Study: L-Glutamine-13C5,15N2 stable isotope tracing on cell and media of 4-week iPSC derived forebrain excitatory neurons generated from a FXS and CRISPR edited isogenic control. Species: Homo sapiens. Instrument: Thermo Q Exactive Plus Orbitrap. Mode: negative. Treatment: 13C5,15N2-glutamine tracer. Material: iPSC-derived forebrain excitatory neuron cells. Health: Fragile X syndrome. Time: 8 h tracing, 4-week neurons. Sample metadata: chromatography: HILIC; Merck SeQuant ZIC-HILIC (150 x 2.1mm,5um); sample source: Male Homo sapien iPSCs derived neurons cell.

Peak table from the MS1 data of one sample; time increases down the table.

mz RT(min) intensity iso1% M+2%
150.066 2.75 3.7e5 - -
122.035 2.75 3.6e5 - -
81.044 2.75 3.6e5 - -
159.067 2.75 3.5e5 - -
124.050 2.75 2.7e5 - -
147.067 2.75 2.6e5 - -
175.062 2.75 2.4e5 - -
162.066 2.75 2.4e5 - -
110.035 2.75 2.3e5 - -
198.078 2.75 2.2e5 - -
144.056 2.75 2.2e5 - -
189.078 2.75 2.2e5 - -
172.062 2.75 2.2e5 - -
172.991 2.75 2.0e5 - -
138.066 2.75 1.9e5 - -
177.077 2.75 1.8e5 - -
108.019 2.75 1.8e5 - -
108.055 2.75 1.6e5 - -
114.018 2.75 1.6e5 - -
146.035 2.75 1.6e5 - -
149.046 2.75 1.6e5 - -
213.089 2.75 1.6e5 - -
96.055 2.75 1.4e5 - -
134.071 2.75 1.3e5 - -
158.046 2.75 1.2e5 - -
94.003 2.75 1.1e5 - -
190.073 2.75 1.1e5 - -
135.030 2.75 1.0e5 - -
164.046 2.75 1.0e5 - -
138.030 2.75 8.6e4 - -
158.071 2.75 7.9e4 - -
174.078 2.75 7.5e4 - -
160.062 2.75 7.5e4 - -
162.078 2.75 7.3e4 - -
104.024 2.75 6.7e4 - -
178.061 2.75 6.6e4 - -
141.066 2.75 5.6e4 - -
243.100 2.75 5.5e4 - -
187.062 2.77 1.6e5 - -
241.073 2.77 7.5e4 - -
305.024 2.80 9.8e4 - -
93.008 2.82 2.0e5 - -
173.046 2.82 1.9e5 - -
119.024 2.82 1.4e5 - -
210.078 2.82 1.3e5 - -
216.089 2.82 1.3e5 - -
225.089 2.82 1.2e5 - -
150.030 2.82 1.1e5 - -
200.094 2.82 1.0e5 - -
174.066 2.82 1.0e5 - -
228.089 2.82 8.4e4 - -
154.946 2.82 8.2e4 - -
211.073 2.82 7.2e4 - -
188.093 2.82 6.8e4 - -
230.104 2.82 6.7e4 - -
142.040 2.82 6.5e4 - -
213.078 2.82 6.2e4 - -
224.094 2.82 5.8e4 - -
172.051 2.82 5.5e4 - -
228.932 2.82 5.5e4 - -
356.077 2.85 1.1e5 - -
160.051 2.87 1.4e5 - -
183.067 2.87 1.2e5 - -
212.094 2.87 9.9e4 - -
204.124 2.87 9.1e4 - -
156.056 2.87 9.0e4 - -
147.055 2.87 6.2e4 - -
136.990 2.87 5.7e4 - -
232.119 2.88 1.0e5 - -
146.071 2.90 2.2e5 - -
133.040 2.90 1.2e5 - -
108.038 2.90 1.2e5 - -
191.093 2.90 8.1e4 - -
188.035 2.90 7.3e4 - -
89.013 2.90 7.1e4 - -
239.105 2.90 7.0e4 - -
98.948 2.92 1.8e5 - -
100.945 2.92 5.8e4 - -
345.088 2.92 9.8e4 - -
131.035 2.97 2.8e5 - -
172.097 2.97 1.0e5 - -
159.056 2.99 7.7e4 - -
94.003 3.04 9.3e4 - -
172.040 3.04 8.5e4 - -
79.955 3.09 5.6e4 - -
564.137 3.09 6.7e4 38 -
729.089 3.11 3.7e5 39 -
129.055 3.14 4.0e5 - -
131.034 3.14 2.6e5 - -
649.175 3.14 1.3e5 34 9
353.026 3.14 1.2e5 - -
375.031 3.14 4.1e5 - -
353.072 3.14 9.1e4 16 -
391.005 3.14 5.9e4 - -
93.033 3.16 4.8e5 9 -
135.011 3.16 3.1e5 10 -
144.045 3.16 1.8e5 - -
110.043 3.16 6.1e4 - -
415.024 3.17 1.1e5 - -
165.077 3.19 1.5e5 - -
376.034 3.19 9.3e4 - -
574.158 3.19 7.6e4 33 -
82.945 3.21 2.1e5 - -
84.942 3.21 1.2e5 - -
76.969 3.23 3.5e5 - -
130.929 3.23 1.1e5 - -
286.089 3.28 1.2e5 23 -
137.082 3.28 8.4e4 - -
246.103 3.28 8.1e4 - -
412.155 3.28 6.5e4 23 -
593.173 3.29 2.3e5 - -
176.038 3.31 5.5e4 - -
129.055 3.33 4.9e5 - -
91.029 3.33 3.5e5 - -
165.077 3.33 3.2e5 10 -
275.068 3.33 7.5e4 - -
139.075 3.35 1.3e5 - -
186.113 3.38 1.0e5 - -
101.060 3.40 2.9e5 - -
292.061 3.43 1.5e5 13 3
305.078 3.43 8.7e4 - -
136.050 3.45 2.8e5 - -
214.035 3.45 6.0e4 - -
164.082 3.48 8.0e4 - -
167.979 3.48 7.7e4 - -
171.067 3.50 3.8e5 - -
157.051 3.50 3.8e5 - -
150.066 3.50 3.0e5 - -
198.078 3.50 1.7e5 - -
173.083 3.50 1.5e5 - -
213.089 3.50 1.4e5 - -
133.040 3.50 1.2e5 - -
119.024 3.50 1.2e5 - -
210.078 3.50 1.1e5 - -
119.060 3.50 1.1e5 - -
114.001 3.50 9.3e4 - -
184.062 3.50 9.0e4 - -
156.056 3.50 8.4e4 - -
117.055 3.50 8.4e4 - -
89.013 3.50 8.4e4 - -
140.034 3.50 8.1e4 - -
214.073 3.50 8.1e4 - -
164.046 3.50 7.7e4 - -
196.062 3.50 7.6e4 - -
212.094 3.50 7.3e4 - -
174.067 3.50 7.1e4 - -
159.030 3.50 7.1e4 - -
188.057 3.50 6.9e4 - -
162.078 3.50 6.7e4 - -
135.019 3.50 6.3e4 - -
158.071 3.50 6.3e4 - -
281.957 3.50 6.1e4 - -
191.093 3.50 6.0e4 - -
211.073 3.50 5.9e4 - -
266.104 3.50 5.9e4 - -
120.056 3.52 4.9e5 - -
129.055 3.52 4.6e5 - -
130.040 3.52 4.1e5 - -
105.045 3.52 4.1e5 - -
148.051 3.52 4.0e5 6 -
134.035 3.52 3.9e5 - -
118.040 3.52 3.9e5 - -
92.024 3.52 3.1e5 - -
133.051 3.52 2.9e5 - -
122.035 3.52 2.8e5 - -
159.067 3.52 2.6e5 - -
186.078 3.52 2.5e5 - -
147.067 3.52 2.1e5 - -
162.066 3.52 2.0e5 - -
175.062 3.52 2.0e5 - -
144.056 3.52 1.8e5 - -
189.078 3.52 1.8e5 - -
146.071 3.52 1.7e5 - -
110.035 3.52 1.6e5 - -
172.062 3.52 1.5e5 - -
93.008 3.52 1.5e5 - -
149.046 3.52 1.4e5 - -
177.077 3.52 1.3e5 - -
146.035 3.52 1.2e5 - -
187.062 3.52 1.2e5 - -
173.046 3.52 1.2e5 - -
160.051 3.52 1.1e5 - -
96.055 3.52 1.1e5 - -
116.024 3.52 1.0e5 - -
190.073 3.52 9.9e4 - -
158.046 3.52 9.8e4 - -
216.089 3.52 9.4e4 - -
161.082 3.52 9.1e4 - -
150.030 3.52 8.8e4 - -
201.077 3.52 8.7e4 - -
152.046 3.52 8.6e4 - -
206.046 3.52 8.5e4 - -
200.094 3.52 8.3e4 - -
174.078 3.52 8.1e4 - -
123.019 3.52 8.1e4 - -
138.030 3.52 7.7e4 - -
94.003 3.52 7.5e4 - -
203.093 3.52 7.2e4 - -
135.030 3.52 6.8e4 - -
191.057 3.52 6.4e4 - -
